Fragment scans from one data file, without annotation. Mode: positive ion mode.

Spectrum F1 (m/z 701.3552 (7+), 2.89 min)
521.1550 : 38
621.3160 : 82
677.8556 : 100
678.3484 : 48
1353.2035 : 36
2195.8572 : 34
4521.7363 : 42

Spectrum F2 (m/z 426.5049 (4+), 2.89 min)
120.0817 : 8
127.0864 : 17
129.1019 : 100
130.0646 : 16
130.1063 : 10
136.0621 : 55
155.0807 : 10
159.0917 : 10
169.0753 : 6
170.0590 : 6
175.1188 : 12
183.1486 : 15
226.1192 : 6
226.1556 : 26
227.1595 : 6
325.2286 : 8
326.1595 : 5
462.8036 : 24
463.3099 : 11
468.2964 : 7
468.6304 : 5
472.2753 : 10

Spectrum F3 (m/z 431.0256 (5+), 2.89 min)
171.0774 : 21
173.0914 : 33
180.1141 : 22
184.1079 : 26
185.0931 : 36
197.1286 : 24
198.1230 : 23
201.0880 : 34
209.0915 : 59
213.0882 : 100
215.1399 : 57
216.1353 : 35
219.0787 : 29
226.1189 : 96
240.1345 : 69
244.1304 : 43
260.1978 : 36
344.1265 : 35
456.2064 : 36
475.3218 : 33
718.4313 : 26
865.5188 : 34

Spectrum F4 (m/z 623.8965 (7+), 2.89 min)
306.1434 : 33
308.1602 : 31
313.1503 : 31
313.1860 : 70
324.1142 : 29
337.1479 : 35
341.1845 : 43
344.1260 : 35
352.1160 : 39
355.1572 : 51
360.1233 : 41
368.1945 : 37
424.2170 : 71
442.2272 : 67
543.2792 : 38
569.2554 : 32
585.2388 : 100
586.2634 : 45
638.3503 : 34
656.3655 : 43
785.3885 : 48
913.4524 : 47

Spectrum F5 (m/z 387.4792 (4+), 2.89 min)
110.0724 : 4
112.0880 : 3
115.0871 : 4
129.1019 : 21
130.0648 : 9
133.0860 : 100
136.0621 : 7
169.0754 : 6
170.0586 : 4
177.1132 : 27
183.1490 : 7
221.1365 : 4
226.1554 : 4
283.1744 : 4
327.1970 : 4
371.2304 : 25
373.1732 : 4
402.7786 : 3
430.2742 : 6
558.3748 : 8
768.5132 : 4

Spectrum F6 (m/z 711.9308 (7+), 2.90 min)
355.1572 : 65
360.1233 : 67
369.1368 : 32
369.1825 : 33
385.2457 : 81
424.2186 : 84
442.2265 : 62
496.1998 : 35
524.2853 : 32
525.2661 : 35
543.2656 : 42
560.2084 : 40
585.2554 : 100
623.3492 : 40
656.3656 : 50
685.3629 : 34
778.3943 : 51
785.4121 : 36
822.3965 : 39
830.8925 : 61
831.4070 : 72
913.4821 : 34

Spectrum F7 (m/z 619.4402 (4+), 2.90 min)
183.1491 : 31
185.0937 : 37
195.0759 : 26
195.1112 : 30
197.1285 : 20
198.1246 : 20
199.0712 : 58
201.0885 : 22
208.1078 : 20
209.0911 : 37
213.0882 : 72
215.1404 : 50
216.1354 : 38
217.0805 : 32
222.1252 : 33
226.1191 : 100
230.1136 : 22
240.0991 : 23
240.1350 : 94
244.1298 : 36
344.1258 : 21
585.2433 : 36

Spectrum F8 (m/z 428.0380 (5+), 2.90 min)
147.1131 : 14
149.0456 : 13
155.0811 : 10
167.0545 : 11
183.1490 : 13
203.1271 : 13
213.0885 : 17
226.1193 : 17
226.1558 : 11
232.0823 : 11
240.1350 : 9
251.1500 : 11
260.1978 : 11
299.1023 : 35
301.0441 : 11
341.0153 : 11
348.0238 : 9
348.0722 : 100
359.0256 : 72
383.1195 : 13
428.0353 : 35
722.4144 : 10

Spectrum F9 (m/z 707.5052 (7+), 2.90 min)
351.1675 : 77
369.1825 : 72
569.2555 : 72
591.3092 : 65
633.2562 : 70
683.6903 : 59
719.4017 : 100
776.6256 : 75
888.4600 : 88
958.5325 : 71
2586.8977 : 68

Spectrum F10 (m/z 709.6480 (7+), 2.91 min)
344.1264 : 100
355.1626 : 54
373.1722 : 34
415.1607 : 50
424.2181 : 52
442.2279 : 60
514.2609 : 34
543.2802 : 40
544.2009 : 66
585.2542 : 86
656.3696 : 51
716.2756 : 34
769.3904 : 39
769.8879 : 37
773.8908 : 38
785.3943 : 42
787.3111 : 39
822.3964 : 40
830.8988 : 58
831.4057 : 57
916.3616 : 45
1042.5264 : 36

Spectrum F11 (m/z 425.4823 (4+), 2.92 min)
120.0813 : 9
127.0864 : 22
129.1018 : 100
130.0647 : 5
130.1064 : 7
148.0601 : 5
155.0812 : 12
171.0776 : 5
175.1184 : 5
183.1488 : 11
219.0790 : 5
226.1554 : 41
227.1591 : 5
236.6416 : 8
256.1664 : 7
283.1747 : 7
325.2253 : 16
375.2263 : 7
382.2457 : 9
448.7477 : 6
462.8044 : 13
472.2782 : 18

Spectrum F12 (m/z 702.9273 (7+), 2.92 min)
339.8893 : 27
430.1503 : 100
478.7229 : 25
1267.0757 : 30
1749.4208 : 29
1843.8855 : 29

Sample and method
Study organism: Rattus norvegicus
Instrument: Thermo Q Exactive HF-X Orbitrap
Method: positive ion mode, reversed phase HSS T3
Sample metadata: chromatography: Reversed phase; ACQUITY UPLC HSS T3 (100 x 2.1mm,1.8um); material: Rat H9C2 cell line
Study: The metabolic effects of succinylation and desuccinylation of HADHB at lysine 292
